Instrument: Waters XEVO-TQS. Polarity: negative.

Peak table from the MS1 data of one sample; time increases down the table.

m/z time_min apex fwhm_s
491.227 8.77 7.4e6 8
423.809 8.77 7.3e6 35
393.204 8.77 7.3e6 67
119.977 8.77 7.2e6 37
164.868 8.77 7.2e6 12
341.278 8.80 9.8e6 45
135.731 8.80 8.3e6 37
159.361 8.80 7.1e6 12
213.087 8.80 7.1e6 22
120.105 8.80 6.6e6 24
136.307 8.80 6.2e6 22
136.051 8.84 9.1e6 45
135.667 8.84 8.3e6 35
298.506 8.84 8.1e6 29
396.534 8.84 7.1e6 8
62.339 8.87 9.6e6 45
249.650 8.87 9.4e6 75
249.586 8.87 9.2e6 90
249.458 8.87 8.1e6 24
340.702 8.87 7.8e6 33
424.385 8.87 7.2e6 14
265.402 8.87 6.6e6 20
379.182 8.87 5.5e6 10
127.085 8.90 9.9e6 41
341.470 8.90 8.8e6 24
396.470 8.90 8.7e6 47
135.859 8.90 8.1e6 39
327.576 8.90 7.2e6 22
135.603 8.90 6.5e6 39
183.118 8.90 6.5e6 41
395.637 8.90 6.5e6 16
182.862 8.94 8.7e6 80
248.177 8.94 8.7e6 67
126.573 8.94 8.4e6 35
120.041 8.94 8.2e6 24
409.659 8.94 7.8e6 45
423.937 8.94 7.6e6 35
182.734 8.94 6.7e6 71
249.778 8.97 9.9e6 94
249.714 8.97 9.3e6 77
126.637 8.97 9.1e6 37
135.923 8.97 8.4e6 35
119.849 8.97 8.3e6 33
126.509 8.97 8.2e6 35
341.406 8.97 8.0e6 35
424.257 8.97 7.8e6 49
127.149 8.97 7.6e6 33
135.539 8.97 7.2e6 18
135.795 9.01 7.7e6 39
136.179 9.01 7.3e6 37
805.566 9.01 6.1e6 20
119.593 9.01 6.0e6 14
249.970 9.04 9.8e6 63
249.394 9.04 9.4e6 27
127.021 9.04 9.3e6 37
249.906 9.04 9.0e6 82
120.169 9.04 8.5e6 20
424.001 9.04 7.9e6 49
119.785 9.04 6.7e6 29
250.034 9.07 9.7e6 69
126.957 9.07 9.5e6 37
313.425 9.07 9.5e6 41
126.701 9.07 9.2e6 47
340.766 9.07 9.0e6 49
395.701 9.07 8.5e6 49
250.098 9.07 8.5e6 80
410.555 9.07 6.4e6 35
212.831 9.07 6.0e6 14
805.310 9.07 5.9e6 16
700.512 9.11 9.9e6 14
699.807 9.11 9.9e6 10
700.576 9.11 9.6e6 10
700.319 9.11 9.0e6 16
183.054 9.11 8.8e6 37
698.975 9.11 8.8e6 12
159.425 9.11 8.4e6 86
700.704 9.11 7.5e6 10
700.640 9.11 6.8e6 8
805.438 9.11 6.6e6 29
700.063 9.14 9.9e6 12
700.384 9.14 9.5e6 20
699.935 9.14 8.5e6 10
699.871 9.14 7.4e6 12
805.502 9.14 6.3e6 16
805.374 9.18 6.0e6 24
221.668 9.24 7.2e6 8
222.052 9.24 7.2e6 12
221.796 9.24 7.0e6 18
221.860 9.24 5.8e6 16
257.910 9.31 9.7e6 16
257.846 9.31 9.2e6 16
254.132 9.31 8.6e6 12
136.371 9.31 8.3e6 33
257.334 9.31 8.2e6 16
136.307 9.31 7.5e6 8
278.657 9.31 7.4e6 10
253.300 9.31 7.2e6 14
278.785 9.31 7.1e6 12
258.102 9.31 7.0e6 8
253.364 9.31 6.8e6 16
137.204 9.31 6.7e6 8
278.977 9.31 6.7e6 10
257.270 9.31 6.1e6 14
278.913 9.31 6.0e6 10
276.800 9.31 5.3e6 10
160.193 9.31 5.3e6 14
278.849 9.31 5.1e6 10
278.401 9.31 4.6e6 8
276.672 9.31 4.5e6 10
133.297 9.31 4.1e6 10
276.928 9.31 3.8e6 10
278.465 9.31 3.8e6 10
236.972 9.35 8.5e6 16
257.974 9.35 8.3e6 16
236.459 9.35 7.6e6 12
147.258 9.35 6.5e6 8
146.425 9.35 6.5e6 8
132.273 9.35 5.8e6 8
147.322 9.35 5.6e6 6
98.715 9.35 5.2e6 8
98.779 9.35 4.9e6 8
256.182 9.35 4.7e6 10
135.282 9.35 4.2e6 10
98.844 9.35 3.9e6 12
324.438 9.35 3.7e6 10
322.710 9.35 3.2e6 8
159.297 9.35 2.9e6 10
259.639 9.35 2.7e6 8
190.611 9.38 9.4e6 8
190.995 9.38 8.1e6 8
190.931 9.38 8.0e6 8
162.050 9.38 7.3e6 6
190.739 9.38 7.2e6 10
190.867 9.38 6.8e6 8
190.547 9.38 6.7e6 6
161.730 9.38 6.6e6 10
161.858 9.38 5.9e6 6
161.922 9.38 5.6e6 6
161.474 9.38 5.5e6 6
161.602 9.38 5.3e6 8
161.410 9.38 5.0e6 8
162.114 9.38 4.6e6 12
190.419 9.38 4.5e6 8
196.694 9.38 4.3e6 10
191.251 9.38 4.3e6 8
233.194 9.41 7.9e6 12
161.794 9.41 6.3e6 12
161.986 9.41 5.8e6 8
259.511 9.41 4.4e6 8
259.575 9.41 4.0e6 10
259.831 9.41 3.7e6 10
259.959 9.41 3.5e6 10
233.258 9.41 3.3e6 10
231.209 9.45 4.1e6 10
123.755 9.48 2.8e6 8
61.507 9.48 2.8e6 12
223.909 9.48 2.7e6 8
212.959 9.48 1.3e6 12
207.900 9.52 2.6e6 6
203.610 9.52 2.5e6 8
224.037 9.52 2.0e6 12
296.777 9.52 1.3e6 8
125.740 9.52 1.1e6 10
123.563 9.55 1.9e6 8
212.895 9.58 1.5e6 14
61.058 9.58 1.4e6 12
240.750 9.62 1.4e6 12
338.909 9.69 9.5e5 12
61.251 9.72 1.3e6 12
283.203 9.72 1.1e6 10
190.867 9.75 1.3e6 18
